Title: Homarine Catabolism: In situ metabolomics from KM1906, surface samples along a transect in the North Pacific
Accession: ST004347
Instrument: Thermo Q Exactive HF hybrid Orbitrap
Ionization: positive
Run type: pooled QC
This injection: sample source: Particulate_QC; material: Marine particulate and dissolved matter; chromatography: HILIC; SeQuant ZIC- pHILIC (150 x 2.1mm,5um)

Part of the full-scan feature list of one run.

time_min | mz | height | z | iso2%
10.99 | 242.115 | 4.9e5 | - | -
10.99 | 239.139 | 2.8e5 | - | -
10.99 | 60.058 | 2.6e5 | - | -
10.99 | 463.980 | 2.2e5 | - | -
11.01 | 157.074 | 8.0e6 | 1 | -
11.01 | 269.105 | 4.8e6 | 1 | 5
11.01 | 93.074 | 4.6e6 | 1 | -
11.01 | 90.055 | 4.0e6 | 1 | -
11.01 | 111.069 | 2.9e6 | 1 | -
11.01 | 169.986 | 2.4e6 | - | -
11.01 | 156.077 | 1.9e6 | - | -
11.01 | 148.004 | 1.2e6 | - | -
11.01 | 110.072 | 6.7e5 | - | -
11.01 | 130.047 | 5.7e5 | - | -
11.01 | 203.053 | 4.8e5 | - | -
11.01 | 316.983 | 4.2e5 | - | -
11.01 | 117.114 | 3.0e5 | - | -
11.01 | 251.037 | 2.3e5 | - | -
11.01 | 295.000 | 2.3e5 | - | -
11.01 | 420.015 | 2.3e5 | - | -
11.03 | 209.048 | 1.5e7 | 1 | 5
11.03 | 303.119 | 2.2e6 | 1 | -
11.03 | 80.948 | 3.9e5 | - | -
11.07 | 132.077 | 8.3e6 | 1 | 2
11.07 | 104.071 | 1.5e6 | - | -
11.07 | 427.089 | 2.2e5 | - | -
11.09 | 60.064 | 8.3e5 | - | -
11.09 | 234.077 | 2.2e5 | - | -
11.10 | 313.051 | 5.4e5 | - | -
11.12 | 291.069 | 4.1e6 | 1 | 2
11.12 | 367.094 | 2.6e6 | - | -
11.12 | 110.027 | 2.9e5 | - | -
11.12 | 184.073 | 2.2e5 | - | -
11.13 | 258.110 | 5.4e7 | 1 | 1
11.13 | 130.050 | 1.7e7 | 1 | 1
11.13 | 282.118 | 7.1e6 | 1 | 2
11.13 | 280.092 | 5.9e6 | 1 | -
11.13 | 286.113 | 2.4e6 | 1 | 2
11.13 | 336.087 | 2.3e6 | 1 | 3
11.13 | 120.066 | 1.4e6 | - | -
11.13 | 83.061 | 7.0e5 | - | -
11.13 | 309.041 | 6.2e5 | - | -
11.13 | 171.076 | 6.0e5 | 1 | -
11.13 | 101.071 | 4.4e5 | - | -
11.13 | 338.051 | 3.6e5 | - | -
11.13 | 362.084 | 3.2e5 | 1 | -
11.13 | 548.172 | 3.2e5 | - | -
11.13 | 304.100 | 2.9e5 | - | -
11.13 | 570.154 | 2.7e5 | 1 | -
11.13 | 159.076 | 2.5e5 | - | -
11.13 | 148.074 | 2.4e5 | - | -
11.15 | 147.076 | 3.1e7 | 1 | 1
11.15 | 84.045 | 4.4e6 | 1 | -
11.15 | 169.058 | 1.6e6 | 1 | -
11.15 | 296.066 | 5.3e5 | - | -
11.15 | 191.040 | 2.8e5 | - | -
11.18 | 60.065 | 5.6e5 | - | -
11.20 | 133.061 | 9.3e5 | - | -
11.20 | 155.043 | 5.6e5 | - | -
11.21 | 333.129 | 3.1e7 | 1 | 2
11.27 | 113.108 | 2.5e5 | - | -
11.32 | 88.076 | 3.1e5 | - | -
11.35 | 213.052 | 4.5e5 | - | -
11.35 | 98.985 | 2.5e5 | - | -
11.36 | 275.071 | 1.4e7 | 1 | 5
11.36 | 139.015 | 8.6e5 | - | -
11.36 | 297.053 | 3.2e5 | 1 | -
11.38 | 92.037 | 6.7e5 | - | -
11.39 | 192.069 | 2.2e5 | 1 | -
11.41 | 88.040 | 3.3e5 | - | -
11.42 | 171.113 | 3.6e5 | - | -
11.44 | 353.056 | 2.6e6 | 1 | -
11.44 | 106.050 | 1.3e6 | 1 | -
11.44 | 348.070 | 3.7e5 | 1 | -
11.44 | 375.038 | 3.6e5 | - | -
11.44 | 431.033 | 3.1e5 | 1 | -
11.44 | 319.114 | 2.6e5 | 1 | -
11.44 | 207.124 | 2.4e5 | - | -
11.46 | 146.092 | 2.6e5 | - | -
11.58 | 90.056 | 5.9e6 | 1 | 1
11.63 | 216.063 | 1.5e6 | 1 | 1
11.63 | 310.176 | 2.7e5 | 1 | -
11.64 | 238.045 | 5.2e5 | 1 | -
11.66 | 376.143 | 1.2e6 | - | -
11.66 | 225.043 | 2.8e5 | 1 | -
11.67 | 104.071 | 4.8e6 | 1 | -
11.67 | 372.191 | 2.5e6 | - | -
11.67 | 296.046 | 1.0e6 | - | -
11.67 | 210.097 | 8.8e5 | 1 | -
11.67 | 86.061 | 7.9e5 | 1 | -
11.67 | 360.150 | 7.0e5 | 1 | -
11.67 | 124.087 | 3.4e5 | - | -
11.67 | 393.120 | 2.9e5 | - | -
11.67 | 337.153 | 2.4e5 | - | -
11.69 | 377.146 | 9.0e6 | 1 | 2
11.69 | 365.106 | 2.8e6 | 1 | 3
11.69 | 76.040 | 1.1e6 | - | -
11.69 | 87.045 | 5.8e5 | - | -
11.69 | 371.187 | 3.0e5 | - | -
11.70 | 175.071 | 1.6e6 | 1 | -
